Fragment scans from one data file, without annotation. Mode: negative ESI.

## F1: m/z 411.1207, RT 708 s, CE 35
216.0491:100 194.0650:70 150.0712:11 217.0530:8 198.0370:6 195.0688:6

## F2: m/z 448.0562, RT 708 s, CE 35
212.0020:100 350.0879:39 213.0056:38 402.9984:37 271.1549:18 405.0134:14 254.8562:14 292.9599:14 175.0244:13 213.9974:13

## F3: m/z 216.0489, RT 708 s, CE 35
198.0361:100 172.0546:16 199.0400:6 190.0669:5 149.0626:4

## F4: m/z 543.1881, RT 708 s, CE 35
367.1394:100 193.0707:16 525.1748:15 368.1431:13 369.1190:12 173.0636:4

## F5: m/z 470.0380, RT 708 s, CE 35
294.0050:100 294.9737:60 350.0878:13 232.9733:9 295.0067:7 178.9628:5 252.9633:5

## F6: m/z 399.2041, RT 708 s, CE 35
381.1913:100 205.1431:35 153.1070:24 152.0990:17 281.1663:16 382.1949:13 355.0673:13 175.0416:12 260.0483:11 193.0539:10

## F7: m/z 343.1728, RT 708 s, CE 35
325.1598:100 299.1316:47 113.0350:46 283.1454:26 267.1490:25 157.0290:22 175.0413:15 326.1635:11 129.0314:9 268.0868:9

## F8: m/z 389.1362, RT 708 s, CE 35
194.0643:100 195.0682:8 313.0846:8 374.0972:6 150.0705:6 370.1110:5

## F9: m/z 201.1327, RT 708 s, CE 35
87.0533:100 139.1260:80 113.0715:35 183.1201:30 155.1224:27 121.1137:27 173.9818:23 157.1383:18 137.1102:6 85.0375:6

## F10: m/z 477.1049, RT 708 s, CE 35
260.0496:100 282.0338:9 261.0534:8 180.0854:5

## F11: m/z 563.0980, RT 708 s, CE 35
212.0017:100 466.0555:6 213.0051:6 349.9122:5

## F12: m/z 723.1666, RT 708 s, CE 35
372.0697:100 548.1015:13 373.0731:10 350.0878:5

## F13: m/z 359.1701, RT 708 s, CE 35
193.0544:100 113.0358:50 183.1208:41 175.0422:39 320.9386:22 284.9586:16 322.9358:10 282.9617:8 247.9895:6

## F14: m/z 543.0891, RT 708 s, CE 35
260.0498:100 261.0535:8 180.0855:7

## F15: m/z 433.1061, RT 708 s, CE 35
216.0501:100 194.0661:42 389.0647:15 198.0380:9 238.0346:9 150.0722:7 217.0539:7 389.0984:4

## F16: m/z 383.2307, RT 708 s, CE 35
281.1889:100 193.1282:97 365.0814:82 369.0540:80 352.0498:68 339.1995:61 319.2231:56 295.1693:24 237.1585:17 368.0458:16

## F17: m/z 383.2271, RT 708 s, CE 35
319.2196:100 365.0779:91 369.0505:47 281.1853:39 193.1246:37 352.0463:34 304.1459:29 339.1959:17 366.0811:14 207.0830:12

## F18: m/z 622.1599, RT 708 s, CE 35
427.0881:100 428.0918:15

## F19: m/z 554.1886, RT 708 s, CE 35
359.1341:100 194.0452:36 360.1375:11

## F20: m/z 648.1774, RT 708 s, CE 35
260.0509:100 261.0545:7

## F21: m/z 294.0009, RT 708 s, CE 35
231.9939:100 232.9958:12 203.9965:12 219.9930:11 247.9905:10 275.9881:10

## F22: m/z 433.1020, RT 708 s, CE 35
216.0454:100 194.0614:41 198.0332:10 217.0492:8 150.0675:7 389.0598:7 416.1387:6 389.0943:4

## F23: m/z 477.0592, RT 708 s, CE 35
260.0230:100 282.0050:9 261.0261:7 180.0661:5

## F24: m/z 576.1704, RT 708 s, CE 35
216.0272:100 392.0593:49 400.1370:42 194.0452:24 198.0166:8 217.0307:6 486.9814:6 359.1342:5 401.1401:5 558.1284:4

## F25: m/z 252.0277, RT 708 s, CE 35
216.0472:100 194.0632:46 235.9986:38 217.0508:9 195.0668:4

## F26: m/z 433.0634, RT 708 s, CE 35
216.0273:100 194.0453:41 389.0259:12 198.0167:10 150.0555:8 217.0308:7 238.0097:7

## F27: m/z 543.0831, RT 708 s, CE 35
260.0438:100 180.0795:7 261.0475:7 165.0545:5

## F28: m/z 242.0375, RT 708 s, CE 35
162.0725:100 185.0795:49 211.0611:43 213.0965:17 167.0672:17 79.9660:9 163.0760:8 224.0942:7 186.0829:5 212.0647:5

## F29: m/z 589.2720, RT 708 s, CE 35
571.2599:100 529.2495:18 572.2634:16 470.0369:6

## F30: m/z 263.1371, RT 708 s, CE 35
245.1244:100 113.0330:45 145.0736:30 85.0355:30 157.0271:23 129.0295:21 201.1303:19 203.1098:16 216.0464:13 95.0208:10

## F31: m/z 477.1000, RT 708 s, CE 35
260.0442:100 282.0284:9 261.0480:7 180.0799:5

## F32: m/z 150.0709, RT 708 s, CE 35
93.0279:100 120.9726:5

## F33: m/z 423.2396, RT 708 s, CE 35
347.2156:100 348.2193:20 377.2291:6

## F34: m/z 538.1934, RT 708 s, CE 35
343.1392:100 449.0275:14 344.1426:11 194.0452:10

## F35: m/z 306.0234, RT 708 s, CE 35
216.0274:100 289.0139:31 217.0309:6

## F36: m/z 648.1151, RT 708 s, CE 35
260.0227:100 431.0467:26 409.0647:15 603.1403:12 604.1429:7 453.0239:7 261.0259:6

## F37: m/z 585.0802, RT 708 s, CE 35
409.0469:100 410.0159:67 212.0018:66 233.9838:19 410.0495:12 348.0153:11 368.0053:9 408.9404:8 465.1041:7 407.9370:6

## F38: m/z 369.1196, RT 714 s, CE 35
193.0552:100 193.0705:63 175.0428:51 113.0366:39 325.1104:22 193.0163:11 352.0481:10 342.0405:6 194.0740:6 324.1196:6

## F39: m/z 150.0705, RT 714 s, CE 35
93.0434:100 121.0411:8

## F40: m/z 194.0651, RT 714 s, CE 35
149.9478:100

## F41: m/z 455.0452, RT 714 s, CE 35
216.0272:100 411.0543:63 437.0335:40 198.0168:14 238.0091:14 412.0585:7 411.0076:6 383.9621:5 217.0306:5

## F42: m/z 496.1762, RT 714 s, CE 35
194.0601:100 279.1209:64 478.1432:54 216.0442:32 150.0661:11 250.0233:10 479.1472:9 195.0638:7 280.1242:6 261.1089:5

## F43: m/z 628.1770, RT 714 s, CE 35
433.1052:100 434.1089:15

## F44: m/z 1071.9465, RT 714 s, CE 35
926.3965:100 926.8975:82 927.3986:31 917.8916:24 917.3914:24 780.8488:16 781.3504:13 918.3920:11 781.8519:4 772.3428:4

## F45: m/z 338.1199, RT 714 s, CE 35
113.0344:100 175.0406:54 162.0706:26 247.9886:5

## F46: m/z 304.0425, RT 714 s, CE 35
224.0775:100 225.0813:8

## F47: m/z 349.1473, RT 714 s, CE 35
175.0413:100 113.0352:89 173.0980:81 193.0534:28 193.0688:9 173.0616:7 331.9494:6 174.1019:6 111.0922:5 95.0230:5

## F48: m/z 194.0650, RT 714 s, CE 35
150.0262:100 150.0313:37

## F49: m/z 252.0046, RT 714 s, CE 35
216.0274:100 194.0455:47 235.9769:34 217.0309:9 195.0489:4

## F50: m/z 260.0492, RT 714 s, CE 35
180.0519:100

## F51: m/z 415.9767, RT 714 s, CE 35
379.9991:100 160.8416:27 369.8978:11 381.0020:10 344.0224:5

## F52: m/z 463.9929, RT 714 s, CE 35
420.0022:100 247.9647:35 421.0055:16 446.9889:14 376.0123:10 445.9810:8

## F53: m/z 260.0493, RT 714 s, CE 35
180.0639:100

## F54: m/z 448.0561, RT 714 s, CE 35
350.0878:100 402.9986:54 405.0133:39 292.9599:35 271.1548:31 272.9550:29 254.8560:25 175.0244:19 193.0348:17 411.9966:17

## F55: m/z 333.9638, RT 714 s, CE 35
315.9526:100 316.9540:16

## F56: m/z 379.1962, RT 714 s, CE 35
193.0528:100 203.1473:66 175.0406:20 113.0342:18 300.0671:12 204.0488:9 348.1984:7 204.1508:5 360.1994:5 194.0563:4

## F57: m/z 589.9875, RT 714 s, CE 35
238.8909:100 470.0368:81 216.9090:66 414.9228:34 413.9542:24 294.9738:14 571.2593:13 544.9282:11 413.0734:11 471.0408:11

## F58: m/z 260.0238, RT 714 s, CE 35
180.0377:100

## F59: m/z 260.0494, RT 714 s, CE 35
180.0691:100 180.9921:5

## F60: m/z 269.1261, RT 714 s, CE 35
201.1317:100 223.1157:57 202.0730:11 202.1353:10 251.9792:9 240.0889:7 224.1193:6
